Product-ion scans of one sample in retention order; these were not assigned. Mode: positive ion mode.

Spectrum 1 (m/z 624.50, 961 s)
343.077 179
355.071 465
356.067 172
484.135 188
610.189 870
611.184 485
612.186 306
613.187 218
616.172 999
617.176 424

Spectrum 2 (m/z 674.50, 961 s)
329.149 999
341.022 333
347.126 363
429.082 471
580.284 407
652.341 385
657.358 405
660.450 511
661.395 633
667.335 341

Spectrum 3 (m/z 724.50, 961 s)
184.073 393
527.143 534
701.395 397
701.555 398
703.386 333
704.474 350
705.420 999
706.418 513
715.336 311
717.384 319

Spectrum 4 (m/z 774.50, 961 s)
343.074 465
409.161 483
580.278 383
750.455 402
757.368 643
758.215 899
769.430 534
770.519 465
771.501 406
772.541 999

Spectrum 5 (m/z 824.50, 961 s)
343.074 471
425.137 999
426.141 358
580.293 643
812.523 636
813.451 406
813.529 371
816.555 709
816.628 799
818.574 585

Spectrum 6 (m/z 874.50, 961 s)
564.303 310
580.282 624
581.301 287
851.214 309
856.560 372
857.332 420
860.600 999
862.572 589
863.316 287
870.574 338

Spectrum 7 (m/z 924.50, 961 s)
580.289 610
902.628 999
904.637 810
907.280 761
907.461 618
908.441 646
911.453 669
913.524 697
921.549 553
922.551 551

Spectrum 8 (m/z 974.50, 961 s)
580.278 721
916.184 514
955.628 525
959.420 658
965.537 999
966.038 553
966.565 552
969.569 843
970.593 710
972.560 665

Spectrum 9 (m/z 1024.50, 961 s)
416.215 726
580.282 999
1004.473 653
1007.513 999
1008.031 559
1011.487 747
1013.592 564
1014.600 784
1020.203 562
1020.997 785

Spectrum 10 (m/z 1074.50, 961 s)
580.275 509
1007.532 603
1054.424 666
1055.155 999
1057.616 596
1059.642 662
1060.484 444
1061.639 445
1063.957 398
1070.475 400

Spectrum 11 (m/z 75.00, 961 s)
51.024 46
53.003 119
56.048 49
59.050 999
60.048 81
60.083 59
61.037 110
69.045 228
72.044 46
73.064 64

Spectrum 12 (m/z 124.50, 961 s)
58.065 447
59.050 248
59.073 140
65.040 135
72.082 124
73.065 147
91.053 123
118.087 999
119.089 112
121.030 120

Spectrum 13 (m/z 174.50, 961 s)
73.065 272
105.070 244
107.050 281
135.044 601
135.104 259
149.024 576
158.153 999
159.159 217
162.117 225
163.039 249

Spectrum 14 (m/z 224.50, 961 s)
93.067 183
149.022 999
155.141 185
159.063 440
165.053 306
205.157 740
207.160 197
214.251 271
217.105 219
220.186 226

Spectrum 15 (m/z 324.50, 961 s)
279.234 644
284.294 159
302.305 999
303.309 182
304.296 163
307.247 186
312.329 427
314.342 561
317.120 158
320.294 270

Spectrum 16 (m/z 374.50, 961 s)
119.049 583
149.025 676
267.125 392
351.193 405
353.208 999
354.216 310
358.292 268
365.278 389
367.191 330
370.293 525

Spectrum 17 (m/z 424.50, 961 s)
112.893 286
119.047 498
119.084 467
267.119 920
343.073 387
387.180 296
407.169 290
409.164 999
414.294 331
415.210 585

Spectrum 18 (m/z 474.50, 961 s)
147.064 158
184.072 999
341.015 438
342.017 186
343.070 155
429.085 260
445.116 450
447.114 175
453.162 505
454.166 157

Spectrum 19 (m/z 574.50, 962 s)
104.107 342
483.119 700
521.210 999
528.178 391
542.195 888
543.190 436
556.282 551
560.204 913
561.207 352
564.313 581

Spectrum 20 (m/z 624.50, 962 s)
343.073 369
355.073 710
356.073 255
484.126 256
610.191 872
611.185 674
612.177 387
616.170 999
617.174 385
617.367 247

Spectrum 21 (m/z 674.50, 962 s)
329.149 882
343.075 308
347.128 292
429.089 470
580.277 501
654.131 318
660.469 362
661.382 999
662.422 443
671.346 314

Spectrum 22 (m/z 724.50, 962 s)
343.076 686
527.147 864
580.274 578
701.368 667
701.553 735
705.419 999
706.430 636
707.416 672
718.372 543
722.155 657

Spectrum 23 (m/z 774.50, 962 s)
343.078 485
409.165 307
758.219 999
759.213 836
760.205 418
762.405 302
765.384 361
767.277 324
768.494 559
772.541 503

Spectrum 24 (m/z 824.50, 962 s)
343.077 403
425.142 683
580.277 625
803.429 509
804.447 670
812.524 862
813.472 550
814.539 484
816.560 999
817.580 649

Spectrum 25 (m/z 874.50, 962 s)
580.275 706
581.278 618
853.454 640
856.560 589
860.384 481
860.601 999
862.455 660
864.556 498
865.398 501
868.453 539

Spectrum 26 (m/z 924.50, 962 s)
580.267 603
692.367 580
784.291 660
903.535 710
904.619 820
907.442 999
908.424 575
910.633 709
913.089 575
913.500 846

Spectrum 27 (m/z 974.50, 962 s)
343.068 793
951.282 999
951.448 928
957.419 635
958.151 636
960.566 562
965.543 615
969.584 715
970.584 619
971.609 593

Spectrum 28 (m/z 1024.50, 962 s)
580.278 999
1004.063 578
1007.469 607
1009.572 819
1010.564 635
1013.498 683
1013.615 875
1014.264 580
1014.612 634
1021.624 581

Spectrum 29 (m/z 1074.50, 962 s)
343.073 585
580.288 999
1054.572 805
1057.648 565
1058.672 566
1059.361 648
1062.454 755
1065.145 537
1068.212 538
1069.557 648

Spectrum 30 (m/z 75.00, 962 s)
53.001 128
53.040 52
58.033 56
58.074 75
59.050 999
61.030 100
69.045 228
70.051 59
70.067 71
72.082 72

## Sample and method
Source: Homo sapiens
MS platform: TripleTOF 5600+
Method: SWATH positive mode
Clinical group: NASH with hepatocellular carcinoma
Material: serum
Dataset: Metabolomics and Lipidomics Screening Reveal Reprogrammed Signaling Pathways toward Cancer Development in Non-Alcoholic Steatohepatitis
